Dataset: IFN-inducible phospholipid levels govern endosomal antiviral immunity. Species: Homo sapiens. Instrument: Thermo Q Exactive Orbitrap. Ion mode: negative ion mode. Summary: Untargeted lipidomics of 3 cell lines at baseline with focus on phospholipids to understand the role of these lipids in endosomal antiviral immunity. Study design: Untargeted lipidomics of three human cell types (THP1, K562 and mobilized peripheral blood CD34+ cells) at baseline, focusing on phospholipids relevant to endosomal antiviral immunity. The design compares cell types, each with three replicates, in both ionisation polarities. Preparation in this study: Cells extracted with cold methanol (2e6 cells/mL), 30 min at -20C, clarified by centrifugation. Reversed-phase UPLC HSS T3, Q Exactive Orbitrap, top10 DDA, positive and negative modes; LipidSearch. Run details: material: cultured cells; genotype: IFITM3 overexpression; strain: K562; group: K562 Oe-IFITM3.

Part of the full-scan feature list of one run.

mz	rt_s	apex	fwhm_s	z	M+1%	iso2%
186.122	459	3.8e3	15	-	-	-
269.152	459	3.7e3	6	-	-	-
236.097	460	5.3e3	12	-	-	-
158.090	460	5.3e3	22	-	-	-
158.978	460	4.9e3	8	-	-	-
153.092	460	3.8e3	9	-	-	-
210.067	460	4.1e3	9	-	-	-
160.978	460	3.8e3	17	-	-	-
234.982	460	3.7e3	41	-	-	-
327.128	461	8.0e3	9	-	-	-
288.949	461	5.6e3	32	-	-	-
636.391	461	3.9e3	6	-	-	-
450.361	461	5.1e3	5	-	-	-
255.161	461	4.2e3	30	-	-	-
638.370	461	4.0e3	9	-	-	-
789.216	462	9.0e3	4	1	74	-
301.168	462	8.4e3	8	-	-	-
394.104	462	6.0e3	4	-	-	-
249.079	462	4.5e3	22	-	-	-
183.077	462	4.1e3	17	-	-	-
403.197	462	4.0e3	18	-	-	-
192.911	462	5.2e3	16	-	-	-
475.343	463	9.5e3	8	-	-	-
577.168	463	5.1e3	7	-	-	-
174.992	463	4.4e3	17	-	-	-
216.125	463	3.9e3	18	-	-	-
295.265	463	4.7e3	3	-	-	-
155.082	463	4.5e3	29	-	-	-
240.206	463	4.1e3	19	-	-	-
317.891	463	3.9e3	17	-	-	-
297.145	463	3.7e3	7	-	-	-
211.930	464	3.9e3	6	-	-	-
425.183	465	4.3e3	19	-	-	-
189.008	465	3.8e3	5	-	-	-
327.234	465	2.5e4	4	1	30	-
474.340	465	2.2e4	11	-	-	-
268.070	465	4.3e3	10	-	-	-
422.330	465	3.8e3	4	-	-	-
284.196	465	3.8e3	12	-	-	-
325.168	466	5.9e3	7	-	-	-
